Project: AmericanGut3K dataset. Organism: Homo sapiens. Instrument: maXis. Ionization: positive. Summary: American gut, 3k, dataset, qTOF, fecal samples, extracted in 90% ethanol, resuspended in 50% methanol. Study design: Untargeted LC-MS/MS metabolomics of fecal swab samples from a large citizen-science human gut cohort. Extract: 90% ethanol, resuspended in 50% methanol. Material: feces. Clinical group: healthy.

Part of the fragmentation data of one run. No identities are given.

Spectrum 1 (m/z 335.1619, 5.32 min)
mz INTENSITY
107.084 5.06
121.101 6.62
128.072 5.25
141.859 9.14
143.089 4.47
145.111 7.39
169.087 6.81
196.182 4.47
197.018 4.09
222.983 8.75
223.106 9.34
235.060 5.64
273.079 3.11
277.183 4.09
280.227 3.89
292.097 9.34
306.077 9.92
320.095 7.20
322.135 6.81
333.155 5.45
333.203 7.59
335.161 100.00

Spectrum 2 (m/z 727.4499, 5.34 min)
mz INTENSITY
89.063 13.95
133.092 10.85
147.066 15.25
233.196 9.05
303.209 9.05
304.156 10.08
323.259 17.31
324.260 16.80
325.124 9.56
357.279 16.54
358.291 15.76
413.264 31.52
415.282 100.00
416.281 20.94
433.292 10.08
627.615 11.37
665.319 11.63
693.483 19.12
703.309 16.80
721.330 17.83
724.311 16.28
725.334 33.86

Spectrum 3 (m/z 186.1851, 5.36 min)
mz INTENSITY
81.071 7.71
126.057 6.53
176.011 5.04
179.950 7.12
186.187 100.00

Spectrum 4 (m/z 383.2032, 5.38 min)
mz INTENSITY
165.067 5.09
171.134 6.97
173.143 10.19
175.131 6.70
180.061 4.82
189.126 7.24
207.102 6.17
253.102 6.43
292.137 7.78
323.181 6.70
365.244 4.82
381.335 6.17
383.203 100.00

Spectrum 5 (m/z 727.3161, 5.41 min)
mz INTENSITY
89.067 11.64
133.086 17.91
141.078 10.75
225.162 17.31
269.212 13.13
285.185 14.03
323.260 17.31
339.252 17.02
357.166 11.64
411.145 12.84
415.272 13.73
665.314 24.48
667.298 49.24
685.276 12.84
704.322 12.54
721.308 17.91
723.405 11.94
724.403 18.51
725.270 14.33
725.336 42.68
725.410 11.34
727.321 100.00

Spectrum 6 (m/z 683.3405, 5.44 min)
mz INTENSITY
133.085 30.32
171.014 10.10
173.083 9.07
185.032 12.43
197.077 8.81
211.110 9.07
252.098 11.66
255.210 10.36
268.227 8.55
335.168 48.44
353.180 19.17
355.263 9.58
357.149 100.00
358.144 14.77
359.147 11.40
368.202 12.95
371.163 48.19
373.162 15.03
623.306 11.66
680.471 18.14
681.308 9.33
683.338 9.33

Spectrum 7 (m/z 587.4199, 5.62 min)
mz INTENSITY
89.060 3.69
133.086 4.53
177.112 2.11
199.169 100.00
200.172 11.19
569.390 14.73
570.394 5.03
587.417 14.59

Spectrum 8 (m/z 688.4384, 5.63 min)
mz INTENSITY
87.044 3.53
119.067 3.53
133.087 13.88
147.063 3.53
197.152 4.00
199.170 99.90
200.172 17.96
221.143 6.43
227.201 4.79
257.171 4.63
265.167 3.61
287.237 3.53
301.195 4.00
310.139 3.53
326.219 3.61
345.221 3.61
381.200 3.53
635.392 4.47
671.410 11.77
686.420 4.47
686.823 4.08
688.448 100.00

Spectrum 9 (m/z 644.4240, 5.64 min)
mz INTENSITY
89.061 8.61
133.083 5.24
155.139 3.52
191.090 4.46
199.168 100.00
200.168 12.13
201.176 5.79
227.199 3.21
292.061 3.91
315.177 3.83
325.274 4.23
345.236 5.01
346.252 3.13
366.211 3.13
371.163 3.52
569.395 3.05
611.032 3.13
627.397 5.63
636.687 3.37
641.313 3.68
641.406 6.57
644.426 50.63

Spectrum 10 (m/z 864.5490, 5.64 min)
mz INTENSITY
89.061 8.91
133.085 27.00
177.123 9.48
191.085 9.20
199.168 100.00
200.139 10.35
200.171 15.23
227.207 11.49
313.142 12.07
325.256 12.93
331.167 10.92
345.225 9.48
427.254 10.06
437.186 9.20
467.215 8.91
478.233 9.20
617.338 9.48
665.284 9.20
705.237 10.06
792.759 9.77
804.300 10.63
864.554 62.06

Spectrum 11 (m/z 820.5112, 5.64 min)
mz INTENSITY
80.054 11.41
131.069 10.40
133.086 19.13
167.104 10.74
169.118 14.77
178.129 13.43
199.168 100.00
200.182 12.76
257.173 12.08
319.222 22.49
371.158 11.41
373.155 10.74
397.236 11.07
431.049 15.44
437.200 12.76
468.726 11.74
508.272 10.74
527.389 12.08
719.348 10.74
724.546 14.10
779.013 11.41
801.444 11.07

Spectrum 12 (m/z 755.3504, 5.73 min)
mz INTENSITY
145.103 11.07
179.130 7.58
225.130 7.79
277.222 7.99
333.212 8.61
338.247 10.45
353.204 7.79
393.239 8.81
453.277 9.84
515.262 15.16
574.305 10.86
600.931 9.42
633.324 18.65
634.349 9.84
636.308 12.50
693.346 19.06
695.324 14.34
731.337 7.99
751.417 11.47
753.366 42.63
753.453 9.42
755.343 100.00

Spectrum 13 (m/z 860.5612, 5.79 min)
mz INTENSITY
109.061 13.77
121.089 10.46
133.086 8.67
133.105 10.46
171.112 10.21
171.138 100.00
172.143 20.67
179.047 10.21
215.127 82.67
215.164 12.50
223.146 11.22
281.244 12.24
305.193 9.95
329.194 9.95
385.169 16.83
461.249 9.69
572.871 8.93
623.308 10.97
623.800 10.46
781.569 11.22
858.512 13.01
860.555 75.78

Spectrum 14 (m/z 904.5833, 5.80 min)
mz INTENSITY
133.076 6.87
135.113 9.72
155.071 8.06
161.133 6.87
164.009 9.00
171.138 100.00
215.127 80.57
233.121 8.53
260.146 9.00
353.183 8.53
379.251 6.87
425.394 6.87
597.320 7.82
635.405 8.29
653.867 9.72
670.886 9.72
850.459 7.58
865.477 9.48
866.948 7.11
900.558 7.58
901.392 9.24
904.589 45.73

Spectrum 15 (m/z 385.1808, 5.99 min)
mz INTENSITY
86.104 8.27
123.113 7.50
132.088 5.43
133.065 9.05
174.992 10.85
176.926 4.65
181.194 6.72
184.042 4.65
225.143 6.46
295.198 7.50
309.286 6.98
314.184 7.50
337.205 8.78
339.211 5.43
342.227 6.98
359.222 6.46
360.231 10.85
368.198 9.82
383.192 8.01
383.247 4.39
383.331 5.69
385.178 100.00

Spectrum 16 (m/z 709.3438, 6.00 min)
mz INTENSITY
89.059 24.79
113.136 10.31
144.075 10.86
177.112 20.89
217.186 10.03
277.183 10.58
291.221 9.75
321.185 10.31
332.655 10.03
353.162 10.31
385.148 9.75
388.185 10.03
409.243 12.26
469.263 32.86
471.298 10.03
531.863 10.31
647.933 11.15
649.346 13.37
706.454 12.26
707.430 24.23
707.769 10.31
709.345 100.00

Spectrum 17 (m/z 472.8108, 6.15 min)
mz INTENSITY
89.059 9.06
90.064 2.16
133.085 10.32
177.113 4.39
183.174 5.32
221.139 3.20
227.199 100.00
228.202 18.01
464.301 3.11
472.812 2.40

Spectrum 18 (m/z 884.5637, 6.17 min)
mz INTENSITY
89.060 1.49
133.085 2.50
227.200 12.88
228.205 7.96
229.208 3.49
683.382 1.41
880.611 7.81
881.536 1.69
881.609 4.22
882.029 1.20
882.541 1.28
882.597 1.27
884.563 100.00

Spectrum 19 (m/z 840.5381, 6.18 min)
mz INTENSITY
89.059 1.34
133.086 1.35
227.200 9.58
228.204 5.50
229.208 1.70
639.357 2.83
836.590 5.22
837.500 2.05
837.592 1.87
838.007 1.53
840.539 100.00

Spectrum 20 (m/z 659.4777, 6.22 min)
mz INTENSITY
89.060 5.15
133.085 5.21
177.112 2.57
227.200 100.00
228.204 15.49
641.448 8.81
642.452 3.31
659.477 15.62

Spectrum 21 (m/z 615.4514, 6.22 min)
mz INTENSITY
89.060 4.31
133.085 4.90
227.200 100.00
228.204 14.65
597.422 10.31
598.424 3.50
615.451 12.42

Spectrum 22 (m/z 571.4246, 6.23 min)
mz INTENSITY
89.060 3.04
133.086 4.06
177.112 2.18
227.200 100.00
228.204 15.20
553.395 19.84
554.398 5.89
571.425 12.46

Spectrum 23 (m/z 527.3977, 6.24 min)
mz INTENSITY
89.060 2.46
133.086 2.39
227.200 100.00
228.203 14.43
509.369 13.73
510.373 3.80
527.397 4.48

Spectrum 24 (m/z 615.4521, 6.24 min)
mz INTENSITY
89.060 4.56
133.086 4.86
177.111 2.01
227.200 100.00
228.204 15.61
597.421 12.01
598.425 4.06
615.451 13.83

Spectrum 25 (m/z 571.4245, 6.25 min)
mz INTENSITY
89.060 3.26
133.086 4.03
177.112 2.12
227.200 100.00
228.204 14.38
553.395 18.41
554.397 5.91
571.424 12.31

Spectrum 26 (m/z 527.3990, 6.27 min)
mz INTENSITY
89.060 2.98
133.086 3.18
227.201 100.00
228.204 15.21
509.369 14.76
510.373 4.43
527.400 5.09

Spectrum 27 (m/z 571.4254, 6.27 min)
mz INTENSITY
89.060 3.35
133.086 3.43
227.200 100.00
228.204 14.87
553.395 13.96
554.399 4.81
571.424 9.25

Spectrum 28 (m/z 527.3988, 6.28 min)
mz INTENSITY
89.060 2.93
133.086 3.09
227.200 100.00
228.203 15.52
509.369 16.02
510.372 4.30
527.398 4.93

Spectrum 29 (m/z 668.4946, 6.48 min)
mz INTENSITY
89.057 6.17
133.086 14.00
135.945 5.18
177.107 8.27
215.131 10.80
227.198 6.29
309.276 7.06
323.259 13.56
325.275 100.00
326.277 7.60
345.238 6.51
369.299 6.06
407.209 7.06
607.343 5.84
635.473 5.73
651.466 9.48
665.432 5.95
665.923 12.79
666.385 8.93
666.430 12.24
666.490 7.28
668.488 40.36

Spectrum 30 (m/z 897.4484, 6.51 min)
mz INTENSITY
133.085 9.69
171.111 6.31
537.323 8.05
538.325 10.44
595.377 10.99
596.369 5.66
598.337 6.85
657.364 12.08
659.356 7.18
717.389 5.87
718.390 7.18
777.391 8.27
835.438 6.74
837.424 14.37
838.437 13.82
893.454 9.69
893.580 23.61
894.588 13.17
895.404 5.77
895.469 36.77
895.595 18.18
897.451 100.00

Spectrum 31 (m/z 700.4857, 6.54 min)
mz INTENSITY
89.060 12.83
117.094 7.92
133.086 13.96
143.105 62.65
144.111 9.25
171.137 100.00
172.144 13.77
208.133 7.17
227.200 81.30
228.203 12.65
241.217 29.81
326.279 12.26
343.256 10.57
387.201 7.92
459.332 7.55
637.361 10.00
697.381 32.45
697.455 32.08
697.922 10.94
698.381 13.21
698.454 9.06
700.489 96.58

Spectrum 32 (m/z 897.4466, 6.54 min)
mz INTENSITY
117.070 8.05
119.084 5.78
249.169 6.12
396.262 5.90
396.292 5.33
537.315 14.73
597.342 12.13
598.346 9.19
717.364 9.30
720.397 5.33
777.388 7.71
778.421 6.12
835.457 14.06
836.441 5.78
837.434 18.14
893.450 7.14
893.502 8.39
893.579 14.86
894.592 9.07
895.457 32.32
895.573 6.46
897.451 100.00

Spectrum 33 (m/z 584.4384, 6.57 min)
mz INTENSITY
89.058 14.48
121.066 7.53
131.077 6.65
133.085 18.02
177.115 6.94
241.214 100.00
242.226 21.42
247.203 13.00
263.131 6.35
287.142 7.68
354.961 6.50
356.676 6.65
397.233 6.35
417.334 6.79
461.316 10.34
521.314 11.37
522.322 9.45
567.416 10.78
581.332 26.73
582.331 13.00
582.377 7.68
584.434 37.38

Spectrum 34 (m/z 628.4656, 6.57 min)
mz INTENSITY
89.061 34.28
133.086 39.38
177.114 27.61
219.119 9.21
227.197 10.49
228.211 17.91
241.216 100.00
242.222 10.23
273.186 13.05
309.193 12.54
309.285 15.34
325.274 23.54
326.272 10.49
395.178 9.72
452.212 11.51
587.143 9.97
591.457 13.81
611.438 9.72
625.414 9.97
626.443 25.07
626.913 21.48
628.469 52.20

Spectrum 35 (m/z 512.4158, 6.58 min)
mz INTENSITY
85.100 13.98
89.062 29.49
99.121 20.97
104.106 71.14
133.081 14.28
151.094 10.64
165.094 14.59
166.089 19.75
177.107 13.38
184.071 13.67
221.138 15.50
227.200 24.62
228.204 10.94
232.128 12.46
283.172 10.64
327.202 31.30
495.392 100.00
509.310 16.11
509.374 13.07
510.312 19.75
510.389 80.22
512.419 84.18

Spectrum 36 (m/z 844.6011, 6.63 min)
mz INTENSITY
89.058 23.33
131.070 11.15
133.085 24.87
183.138 15.10
199.133 11.66
225.131 9.27
227.199 19.21
307.265 37.40
309.273 9.61
325.271 70.31
326.273 21.44
409.304 8.75
681.856 9.09
781.389 9.44
828.605 10.46
840.546 8.06
841.403 8.92
841.437 12.18
841.527 10.98
842.426 10.12
842.479 14.23
844.602 100.00

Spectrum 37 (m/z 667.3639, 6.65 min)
mz INTENSITY
89.061 17.46
133.091 17.32
163.150 7.87
177.107 10.50
227.198 36.47
228.202 7.75
255.229 9.58
256.240 10.37
307.263 14.70
321.250 11.02
325.273 55.76
326.283 7.48
487.307 11.02
545.340 8.27
547.324 8.66
605.334 7.48
607.351 21.52
651.454 20.08
664.431 12.60
664.472 15.09
665.419 22.96
667.367 100.00

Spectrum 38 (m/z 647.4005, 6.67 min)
mz INTENSITY
89.060 6.90
111.075 6.03
133.085 5.72
149.131 2.90
152.158 2.98
161.121 3.06
167.111 2.98
177.115 5.64
227.196 7.45
228.204 8.47
255.235 15.28
256.239 4.07
305.272 3.13
307.272 2.98
405.295 3.53
525.337 3.37
552.293 3.06
636.908 3.21
644.407 3.37
645.374 3.13
645.448 8.86
647.395 100.00

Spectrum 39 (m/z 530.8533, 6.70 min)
mz INTENSITY
89.061 6.94
95.086 3.70
133.085 20.96
155.102 4.10
177.114 8.56
188.105 5.11
211.213 4.20
221.140 4.05
231.210 3.44
232.126 3.14
254.143 3.29
255.231 100.00
256.236 26.54
257.239 3.19
293.202 2.89
377.220 2.68
520.375 8.51
522.342 4.20
522.843 8.10
528.366 2.99
529.335 15.49
530.851 6.79

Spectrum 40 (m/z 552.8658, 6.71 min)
mz INTENSITY
89.061 16.11
133.088 3.61
177.120 3.85
209.184 5.85
227.200 62.65
231.210 4.73
232.219 5.29
253.222 9.86
255.230 100.00
256.233 21.33
267.993 3.69
276.157 5.37
431.286 5.21
493.302 7.86
541.866 4.33
542.397 4.65
544.368 4.81
550.329 3.77
550.383 8.74
550.902 4.57
551.350 3.93
552.865 20.04

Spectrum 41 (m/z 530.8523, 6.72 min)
mz INTENSITY
87.045 3.09
89.059 10.55
131.070 6.50
133.088 10.88
151.148 2.19
177.113 7.04
210.114 4.35
211.205 3.00
221.137 3.30
255.233 100.00
256.234 23.44
414.755 2.40
519.858 5.24
520.372 2.82
521.375 2.58
522.338 9.38
522.841 3.57
523.346 2.55
528.327 3.06
528.875 4.94
529.332 8.45
530.855 10.52

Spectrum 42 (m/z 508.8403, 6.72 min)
mz INTENSITY
81.070 3.03
85.102 2.53
89.060 4.14
97.100 2.39
133.087 11.47
177.110 2.25
210.115 2.47
211.206 2.69
227.198 4.44
255.232 100.00
256.233 28.81
395.728 2.08
500.330 3.31
500.837 3.89
507.303 3.33
508.837 6.20

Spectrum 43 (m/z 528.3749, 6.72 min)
mz INTENSITY
81.071 4.08
89.060 10.41
133.085 13.00
134.088 2.79
177.111 6.57
188.099 2.59
211.202 3.24
221.141 2.99
227.199 5.68
228.205 3.39
255.194 4.48
255.231 100.00
256.232 17.98
265.155 3.84
337.234 2.59
417.249 5.23
509.408 2.59
510.411 3.54
519.865 5.78
522.337 9.56
526.430 4.53
528.379 3.24

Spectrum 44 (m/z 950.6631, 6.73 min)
mz INTENSITY
89.060 4.50
133.085 9.97
177.110 2.99
255.232 100.00
256.235 18.80
299.258 3.06
950.664 66.16

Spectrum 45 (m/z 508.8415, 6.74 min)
mz INTENSITY
89.060 6.38
133.085 5.52
166.089 2.06
177.111 2.19
188.106 2.15
211.209 3.51
227.202 13.50
228.201 2.52
232.136 2.26
255.231 100.00
256.234 13.50
283.173 2.06
293.207 2.52
447.269 2.46
498.355 2.52
500.334 4.43
506.366 2.39
507.291 2.70

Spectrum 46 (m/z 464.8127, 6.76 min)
mz INTENSITY
85.100 3.25
89.059 13.57
133.086 13.45
177.112 4.69
211.200 3.99
227.199 4.30
255.232 100.00
256.235 18.30
299.261 2.36
456.302 4.40
456.799 3.06
463.276 2.20

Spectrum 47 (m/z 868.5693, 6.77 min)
mz INTENSITY
255.232 9.93
256.236 7.18
257.237 2.36
639.359 1.40
864.614 6.20
865.625 2.86
868.570 100.00

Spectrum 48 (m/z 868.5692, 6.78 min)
mz INTENSITY
255.232 7.79
256.235 9.04
257.237 2.64
639.349 2.74
864.618 5.54
865.625 2.32
868.570 100.00

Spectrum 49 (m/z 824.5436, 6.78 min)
mz INTENSITY
255.230 7.71
256.235 5.94
257.238 2.19
595.333 2.17
820.589 4.58
821.596 2.60
824.543 100.00

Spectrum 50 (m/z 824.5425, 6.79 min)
mz INTENSITY
255.232 7.56
256.234 4.87
257.238 1.85
595.329 2.11
820.588 3.95
821.591 2.51
824.543 100.00

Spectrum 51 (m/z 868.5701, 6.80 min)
mz INTENSITY
89.060 1.32
177.110 1.34
255.232 9.07
256.236 8.77
257.237 2.48
639.355 1.75
864.613 5.01
865.617 2.43
868.569 100.00

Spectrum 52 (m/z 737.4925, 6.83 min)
mz INTENSITY
735.487 100.00
737.493 10.23

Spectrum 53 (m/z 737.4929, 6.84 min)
mz INTENSITY
735.487 100.00
737.494 10.48

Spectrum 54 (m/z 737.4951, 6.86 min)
mz INTENSITY
735.488 100.00
737.494 11.11

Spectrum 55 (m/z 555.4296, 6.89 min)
mz INTENSITY
89.060 2.24
133.086 2.71
255.232 100.00
256.235 16.76
537.400 14.01
538.403 4.88
555.428 6.51

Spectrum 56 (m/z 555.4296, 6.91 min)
mz INTENSITY
89.060 2.75
133.086 2.92
255.232 100.00
256.235 17.69
257.238 2.03
537.399 13.43
538.404 3.88
555.430 6.80

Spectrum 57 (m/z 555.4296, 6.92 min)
mz INTENSITY
89.060 2.24
133.085 3.36
255.232 100.00
256.235 17.52
537.400 14.67
538.405 4.55
555.428 6.03

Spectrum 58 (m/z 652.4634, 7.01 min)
mz INTENSITY
89.058 6.02
131.068 3.61
179.109 3.52
183.170 3.70
197.118 6.48
199.131 6.20
215.128 41.21
216.130 3.33
227.200 100.00
228.204 4.72
229.205 3.33
255.227 12.32
281.245 5.18
287.860 4.17
303.177 4.54
414.280 3.61
575.016 3.52
607.741 4.07
613.351 3.52
635.405 3.33
649.447 5.37
652.462 38.43

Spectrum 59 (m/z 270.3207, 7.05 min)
mz INTENSITY
85.103 100.00
143.083 45.95
144.141 78.39
209.108 51.38
211.210 48.65

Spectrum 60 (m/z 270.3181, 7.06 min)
mz INTENSITY
213.017 5.62
266.647 5.00
270.315 100.00

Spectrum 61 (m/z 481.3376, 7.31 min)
mz INTENSITY
89.062 24.49
91.075 3.12
95.085 2.96
102.068 3.04
107.071 3.12
111.075 3.12
121.036 2.79
124.081 3.12
133.088 24.40
146.093 3.37
177.110 12.24
199.133 3.86
221.136 5.67
239.160 4.03
265.159 3.04
283.263 100.00
284.267 28.83
285.277 7.15
327.195 2.88
459.286 4.11
467.406 2.96
479.330 7.89

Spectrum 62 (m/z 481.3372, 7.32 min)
mz INTENSITY
81.069 2.37
83.085 3.69
87.044 5.25
89.061 22.57
95.084 2.98
133.086 30.15
155.101 5.10
175.095 2.78
177.112 25.46
199.120 4.80
221.141 4.95
222.144 3.03
227.190 2.42
239.222 2.98
243.151 4.60
265.160 3.28
283.263 100.00
284.267 30.00
285.273 3.69
371.217 3.79
470.311 3.38
479.336 10.20

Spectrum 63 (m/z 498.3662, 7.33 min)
mz INTENSITY
89.058 9.71
95.084 4.76
97.101 2.04
133.084 9.33
144.073 3.48
166.092 2.15
177.114 5.59
188.101 3.89
221.135 2.72
239.239 2.34
254.142 2.38
283.263 100.00
284.267 16.43
285.265 2.46
289.166 2.34
373.209 2.95
485.303 2.19
492.336 5.33
